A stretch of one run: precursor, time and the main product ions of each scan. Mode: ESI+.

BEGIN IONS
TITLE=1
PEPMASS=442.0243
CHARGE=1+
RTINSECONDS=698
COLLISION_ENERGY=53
442.0235 12
396.0185 4
374.0851 2
374.0370 100
253.0187 2
249.0286 3
231.0333 3
214.0065 4
213.0226 4
205.9853 6
195.9964 6
173.0302 3
159.9957 4
120.0033 4
117.9876 4
92.0021 6
70.0652 6
62.9820 10
END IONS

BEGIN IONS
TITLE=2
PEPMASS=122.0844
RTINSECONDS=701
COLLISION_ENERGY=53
122.0845 17
105.0700 16
79.0543 2
75.0757 100
END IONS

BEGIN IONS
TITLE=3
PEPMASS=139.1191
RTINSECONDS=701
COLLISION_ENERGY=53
139.1194 4
120.8609 3
92.1103 100
81.0336 7
78.9316 3
74.0867 11
52.0035 3
END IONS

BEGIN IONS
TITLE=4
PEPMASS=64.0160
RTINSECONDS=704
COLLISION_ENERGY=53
61.7772 100
END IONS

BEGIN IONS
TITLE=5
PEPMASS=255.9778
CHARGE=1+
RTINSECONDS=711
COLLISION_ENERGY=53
187.9911 3
120.0034 100
END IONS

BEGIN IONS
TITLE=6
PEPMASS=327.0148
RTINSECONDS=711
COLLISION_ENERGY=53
281.0100 3
259.0281 3
191.0405 100
173.0298 7
70.0652 3
62.9820 3
END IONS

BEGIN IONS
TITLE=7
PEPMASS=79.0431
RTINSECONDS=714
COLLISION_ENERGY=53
79.0428 19
65.2358 5
63.8985 6
62.2213 5
61.7965 5
61.1466 5
54.3678 6
53.1248 5
52.0186 100
51.8629 5
END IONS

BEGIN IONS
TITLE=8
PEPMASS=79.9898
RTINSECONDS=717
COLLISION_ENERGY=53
77.9287 100
70.5866 93
63.0925 84
58.7509 86
57.1100 90
53.5502 74
50.0858 88
END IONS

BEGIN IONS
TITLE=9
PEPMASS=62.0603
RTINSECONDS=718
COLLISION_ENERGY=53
62.0603 100
61.4945 2
END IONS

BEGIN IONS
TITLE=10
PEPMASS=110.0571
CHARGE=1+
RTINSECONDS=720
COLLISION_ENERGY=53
110.0610 14
92.0462 14
92.0163 3
69.0449 2
64.9970 2
63.0484 100
END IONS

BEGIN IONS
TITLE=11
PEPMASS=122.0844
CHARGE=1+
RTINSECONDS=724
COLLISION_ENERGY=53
122.0847 17
105.0700 28
103.0543 3
95.0491 3
79.0542 3
75.0757 100
END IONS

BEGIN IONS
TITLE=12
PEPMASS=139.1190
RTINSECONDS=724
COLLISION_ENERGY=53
106.0170 3
95.0605 4
92.1103 100
92.0465 20
92.0026 7
77.0274 28
74.0866 10
61.9224 3
56.0499 3
END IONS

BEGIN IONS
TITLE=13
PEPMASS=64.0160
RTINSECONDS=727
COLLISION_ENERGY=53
64.0184 100
56.7505 42
52.8449 41
51.3691 35
51.3096 46
END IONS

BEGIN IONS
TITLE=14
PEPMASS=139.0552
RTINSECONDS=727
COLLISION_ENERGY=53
130.9743 4
122.0609 7
92.1103 100
92.0465 26
81.0338 7
77.0275 39
74.0870 13
68.9730 5
61.0653 4
END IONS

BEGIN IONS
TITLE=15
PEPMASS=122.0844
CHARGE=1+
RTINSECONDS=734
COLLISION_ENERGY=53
92.0035 12
83.0603 10
81.0529 7
77.0913 100
61.9600 5
61.0441 6
59.0680 27
55.9878 4
53.0400 5
END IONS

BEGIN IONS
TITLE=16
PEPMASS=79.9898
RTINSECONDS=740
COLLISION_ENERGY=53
64.9217 100
END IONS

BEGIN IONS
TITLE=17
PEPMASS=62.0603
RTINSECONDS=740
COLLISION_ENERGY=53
62.0603 100
58.9384 3
55.2334 3
54.7585 3
52.3212 3
52.2857 3
END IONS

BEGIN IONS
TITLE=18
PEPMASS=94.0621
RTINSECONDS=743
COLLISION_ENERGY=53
92.0047 100
91.9998 65
53.0264 71
52.0185 97
END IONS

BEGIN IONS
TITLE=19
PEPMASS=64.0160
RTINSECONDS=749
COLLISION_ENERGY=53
64.0183 100
51.1459 35
50.1767 37
END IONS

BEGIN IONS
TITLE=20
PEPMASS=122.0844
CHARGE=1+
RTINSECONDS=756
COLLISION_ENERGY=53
92.0008 7
77.0914 100
62.9679 6
61.0649 9
59.0681 35
END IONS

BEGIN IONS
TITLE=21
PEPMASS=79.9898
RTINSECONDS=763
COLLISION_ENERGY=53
53.0219 100
END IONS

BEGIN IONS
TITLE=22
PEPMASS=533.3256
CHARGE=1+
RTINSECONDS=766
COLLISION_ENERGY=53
317.3515 100
262.9457 89
197.2402 99
106.9347 78
82.9496 80
70.0653 99
END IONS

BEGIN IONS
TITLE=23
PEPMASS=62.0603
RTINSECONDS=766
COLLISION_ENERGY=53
62.0604 100
52.7699 4
50.0744 5
END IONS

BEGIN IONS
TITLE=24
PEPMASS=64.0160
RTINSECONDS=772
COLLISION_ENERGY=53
58.9950 100
END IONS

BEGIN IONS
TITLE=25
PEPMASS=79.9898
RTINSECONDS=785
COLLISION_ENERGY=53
72.5289 100
63.4300 98
END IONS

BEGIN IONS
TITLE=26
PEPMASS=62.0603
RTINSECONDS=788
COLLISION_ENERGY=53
62.0604 100
58.3881 4
57.2655 5
55.6322 5
END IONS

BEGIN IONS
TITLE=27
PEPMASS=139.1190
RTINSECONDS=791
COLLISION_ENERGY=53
121.0398 12
95.0602 6
92.1104 100
74.0868 12
57.9001 5
END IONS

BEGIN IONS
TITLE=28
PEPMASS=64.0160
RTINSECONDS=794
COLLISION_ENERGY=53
64.0183 100
56.4017 39
56.3837 42
51.1688 37
50.0659 36
END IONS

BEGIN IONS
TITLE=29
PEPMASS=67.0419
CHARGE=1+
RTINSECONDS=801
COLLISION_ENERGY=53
52.1615 100
END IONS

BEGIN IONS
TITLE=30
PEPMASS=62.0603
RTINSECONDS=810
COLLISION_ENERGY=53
62.0603 100
60.1401 6
58.2589 6
53.1224 6
END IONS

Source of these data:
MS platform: Thermo Q Exactive Orbitrap
Preparation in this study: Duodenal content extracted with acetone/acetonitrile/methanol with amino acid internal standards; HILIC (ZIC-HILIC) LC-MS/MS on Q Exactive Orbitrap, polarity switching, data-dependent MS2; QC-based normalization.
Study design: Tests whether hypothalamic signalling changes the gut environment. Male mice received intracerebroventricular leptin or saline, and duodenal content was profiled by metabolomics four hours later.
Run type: pooled QC
Sample: treatment group: Quality Control; chromatography: HILIC; Merck SeQuant ZIC-HILIC (150 x 2.1 mm, 5 µm); sample source: Quality Control
Study: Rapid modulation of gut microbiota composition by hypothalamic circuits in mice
